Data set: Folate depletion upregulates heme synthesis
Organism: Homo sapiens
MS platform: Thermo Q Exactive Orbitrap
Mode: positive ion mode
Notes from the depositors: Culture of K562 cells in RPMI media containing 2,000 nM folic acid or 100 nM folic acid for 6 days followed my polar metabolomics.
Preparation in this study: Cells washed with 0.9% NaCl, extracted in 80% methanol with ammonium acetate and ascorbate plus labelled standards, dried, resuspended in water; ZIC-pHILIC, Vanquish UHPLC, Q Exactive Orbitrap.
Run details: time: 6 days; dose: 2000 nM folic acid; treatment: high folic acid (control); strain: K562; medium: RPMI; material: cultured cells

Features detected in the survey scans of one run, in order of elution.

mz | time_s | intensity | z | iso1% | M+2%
303.082 | 397 | 5.4e5 | - | - | -
216.051 | 397 | 5.2e5 | - | - | -
212.056 | 397 | 5.0e5 | - | - | -
305.098 | 397 | 4.9e5 | - | - | -
182.045 | 397 | 4.8e5 | - | - | -
252.071 | 397 | 4.8e5 | - | - | -
273.072 | 397 | 4.7e5 | - | - | -
339.103 | 397 | 4.5e5 | - | - | -
358.077 | 397 | 4.5e5 | - | - | -
315.082 | 397 | 4.4e5 | - | - | -
394.135 | 397 | 4.3e5 | - | - | -
292.066 | 397 | 4.2e5 | - | - | -
354.103 | 397 | 4.1e5 | - | - | -
367.198 | 397 | 4.0e5 | - | - | -
260.075 | 397 | 4.0e5 | - | - | -
359.060 | 397 | 3.7e5 | - | - | -
387.104 | 397 | 3.6e5 | - | - | -
158.027 | 397 | 3.6e5 | - | - | -
276.071 | 397 | 3.6e5 | - | - | -
328.066 | 397 | 3.5e5 | - | - | -
373.014 | 397 | 3.3e5 | - | - | -
342.082 | 397 | 3.2e5 | - | - | -
197.056 | 397 | 3.2e5 | - | - | -
266.087 | 397 | 3.1e5 | - | - | -
318.082 | 397 | 3.1e5 | - | - | -
411.125 | 397 | 3.1e5 | - | - | -
297.024 | 397 | 3.1e5 | - | - | -
245.077 | 397 | 3.0e5 | - | - | -
355.075 | 397 | 3.0e5 | - | - | -
288.071 | 397 | 2.9e5 | - | - | -
317.049 | 397 | 2.9e5 | - | - | -
366.103 | 397 | 2.7e5 | - | - | -
240.051 | 397 | 2.7e5 | - | - | -
309.108 | 397 | 2.7e5 | - | - | -
274.055 | 397 | 2.6e5 | - | - | -
119.082 | 397 | 2.6e5 | - | - | -
202.091 | 397 | 2.6e5 | - | - | -
235.093 | 397 | 2.5e5 | - | - | -
300.071 | 397 | 2.4e5 | - | - | -
320.098 | 397 | 2.4e5 | - | - | -
270.060 | 397 | 2.4e5 | - | - | -
141.030 | 397 | 2.3e5 | - | - | -
248.077 | 397 | 2.3e5 | - | - | -
327.082 | 397 | 2.3e5 | - | - | -
356.109 | 397 | 2.2e5 | - | - | -
216.098 | 397 | 2.2e5 | - | - | -
286.092 | 397 | 2.2e5 | - | - | -
209.045 | 397 | 2.2e5 | - | - | -
243.062 | 397 | 2.1e5 | - | - | -
302.087 | 397 | 2.1e5 | - | - | -
582.131 | 397 | 2.0e5 | - | - | -
280.103 | 397 | 2.0e5 | - | - | -
304.066 | 397 | 2.0e5 | - | - | -
360.093 | 397 | 2.0e5 | - | - | -
208.072 | 397 | 1.9e5 | - | - | -
364.088 | 397 | 1.9e5 | - | - | -
404.083 | 397 | 1.9e5 | - | - | -
300.119 | 397 | 1.9e5 | - | - | -
422.130 | 397 | 1.9e5 | - | - | -
337.077 | 397 | 1.8e5 | - | - | -
324.092 | 397 | 1.7e5 | - | - | -
261.072 | 397 | 1.7e5 | - | - | -
316.066 | 397 | 1.7e5 | - | - | -
384.140 | 397 | 1.6e5 | - | - | -
193.061 | 397 | 1.5e5 | - | - | -
341.061 | 397 | 1.5e5 | - | - | -
88.076 | 397 | 1.5e5 | - | - | -
181.061 | 397 | 1.4e5 | - | - | -
164.056 | 399 | 1.6e6 | - | - | -
186.040 | 399 | 1.5e6 | - | - | -
357.045 | 399 | 1.4e6 | 1 | 15 | -
139.050 | 399 | 1.3e6 | - | - | -
190.108 | 399 | 1.2e6 | - | - | -
220.082 | 399 | 9.9e5 | - | - | -
339.059 | 399 | 8.6e5 | - | - | -
272.077 | 399 | 8.5e5 | - | - | -
394.098 | 399 | 7.3e5 | - | - | -
289.103 | 399 | 6.6e5 | - | - | -
299.087 | 399 | 6.5e5 | - | - | -
290.087 | 399 | 5.1e5 | - | - | -
90.055 | 399 | 4.1e5 | - | - | -
134.081 | 399 | 3.8e5 | - | - | -
476.104 | 399 | 3.7e5 | - | - | -
219.061 | 399 | 3.5e5 | - | - | -
373.088 | 399 | 3.4e5 | - | - | -
462.125 | 399 | 3.4e5 | - | - | -
142.050 | 399 | 3.3e5 | - | - | -
401.119 | 399 | 3.2e5 | - | - | -
317.098 | 399 | 3.0e5 | - | - | -
246.061 | 399 | 3.0e5 | - | - | -
345.046 | 399 | 2.8e5 | - | - | -
362.072 | 399 | 2.7e5 | - | - | -
298.055 | 399 | 2.6e5 | - | - | -
207.044 | 399 | 2.6e5 | - | - | -
462.089 | 399 | 2.5e5 | - | - | -
359.109 | 399 | 2.5e5 | - | - | -
304.103 | 399 | 2.5e5 | - | - | -
420.114 | 399 | 2.3e5 | - | - | -
160.061 | 399 | 2.3e5 | - | - | -
399.054 | 399 | 2.3e5 | - | - | -
111.008 | 399 | 2.2e5 | - | - | -
322.077 | 399 | 2.2e5 | - | - | -
187.024 | 399 | 2.1e5 | - | - | -
259.056 | 399 | 2.1e5 | - | - | -
166.098 | 399 | 2.1e5 | - | - | -
313.103 | 399 | 2.1e5 | - | - | -
255.050 | 399 | 2.1e5 | - | - | -
312.070 | 399 | 2.1e5 | - | - | -
174.040 | 399 | 2.0e5 | - | - | -
390.103 | 399 | 2.0e5 | - | - | -
361.040 | 399 | 1.8e5 | - | - | -
408.114 | 399 | 1.8e5 | - | - | -
313.066 | 399 | 1.7e5 | - | - | -
324.071 | 399 | 1.7e5 | - | - | -
314.049 | 399 | 1.5e5 | - | - | -
363.103 | 399 | 1.4e5 | - | - | -
374.072 | 401 | 1.6e6 | 1 | 15 | -
402.103 | 401 | 1.2e6 | - | - | -
143.034 | 401 | 9.6e5 | - | - | -
171.029 | 401 | 7.6e5 | - | - | -
356.061 | 401 | 7.4e5 | - | - | -
417.067 | 401 | 6.6e5 | - | - | -
379.027 | 401 | 6.2e5 | - | - | -
202.035 | 401 | 4.8e5 | - | - | -
193.022 | 401 | 4.8e5 | - | - | -
206.066 | 401 | 4.6e5 | - | - | -
249.108 | 401 | 3.9e5 | - | - | -
232.108 | 401 | 3.9e5 | - | - | -
338.051 | 401 | 3.7e5 | - | - | -
170.081 | 401 | 2.8e5 | - | - | -
311.051 | 401 | 2.7e5 | - | - | -
229.026 | 401 | 2.6e5 | - | - | -
221.077 | 401 | 2.6e5 | - | - | -
434.093 | 401 | 2.5e5 | - | - | -
139.003 | 401 | 2.4e5 | - | - | -
137.071 | 401 | 2.4e5 | - | - | -
327.167 | 401 | 2.4e5 | - | - | -
220.045 | 401 | 2.3e5 | - | - | -
415.018 | 401 | 2.2e5 | - | - | -
159.029 | 401 | 2.2e5 | - | - | -
168.029 | 401 | 2.2e5 | - | - | -
297.072 | 401 | 1.9e5 | - | - | -
221.113 | 401 | 1.9e5 | - | - | -
183.040 | 401 | 1.8e5 | - | - | -
244.043 | 401 | 1.7e5 | - | - | -
733.558 | 401 | 1.6e5 | - | - | -
113.023 | 401 | 1.4e5 | - | - | -
158.045 | 403 | 1.4e6 | - | - | -
113.000 | 403 | 1.2e6 | - | - | -
187.037 | 403 | 7.5e5 | - | - | -
209.019 | 403 | 6.9e5 | - | - | -
261.090 | 403 | 4.1e5 | - | - | -
378.043 | 403 | 3.9e5 | - | - | -
226.032 | 403 | 2.2e5 | - | - | -
141.018 | 403 | 1.7e5 | - | - | -
268.013 | 403 | 1.4e5 | - | - | -
225.040 | 405 | 7.3e5 | - | - | -
261.145 | 405 | 6.4e5 | - | - | -
227.064 | 405 | 6.2e5 | - | - | -
308.061 | 405 | 3.7e5 | - | - | -
203.139 | 405 | 3.6e5 | - | - | -
311.086 | 405 | 3.5e5 | - | - | -
287.038 | 405 | 2.8e5 | - | - | -
254.065 | 405 | 2.7e5 | - | - | -
282.082 | 405 | 2.4e5 | - | - | -
231.996 | 405 | 1.9e5 | - | - | -
267.098 | 405 | 1.8e5 | - | - | -
341.182 | 405 | 1.8e5 | - | - | -
410.093 | 405 | 1.7e5 | - | - | -
147.077 | 405 | 1.6e5 | - | - | -
261.121 | 405 | 1.4e5 | - | - | -
140.034 | 405 | 1.2e5 | - | - | -
344.098 | 405 | 1.1e5 | - | - | -
344.061 | 407 | 1.6e6 | 1 | 17 | -
205.082 | 407 | 1.4e6 | 1 | 7 | -
230.066 | 407 | 1.0e6 | - | - | -
184.024 | 407 | 8.9e5 | - | - | -
233.003 | 407 | 5.9e5 | - | - | -
287.088 | 407 | 5.3e5 | - | - | -
202.119 | 407 | 3.9e5 | - | - | -
198.124 | 407 | 3.1e5 | - | - | -
216.030 | 407 | 3.0e5 | - | - | -
366.043 | 407 | 2.4e5 | - | - | -
281.063 | 407 | 2.1e5 | - | - | -
252.108 | 407 | 1.4e5 | - | - | -
224.017 | 407 | 1.1e5 | - | - | -
782.568 | 407 | 1.0e5 | - | - | -
199.083 | 410 | 7.8e5 | - | - | -
345.093 | 410 | 7.0e5 | - | - | -
146.045 | 410 | 4.6e5 | - | - | -
196.061 | 410 | 3.5e5 | - | - | -
247.042 | 410 | 3.3e5 | - | - | -
250.140 | 410 | 2.8e5 | - | - | -
180.030 | 410 | 2.5e5 | - | - | -
131.045 | 410 | 1.8e5 | - | - | -
242.030 | 410 | 1.7e5 | - | - | -
367.076 | 410 | 1.7e5 | - | - | -
102.128 | 410 | 1.7e5 | - | - | -
126.055 | 410 | 1.6e5 | - | - | -
307.093 | 410 | 1.5e5 | - | - | -
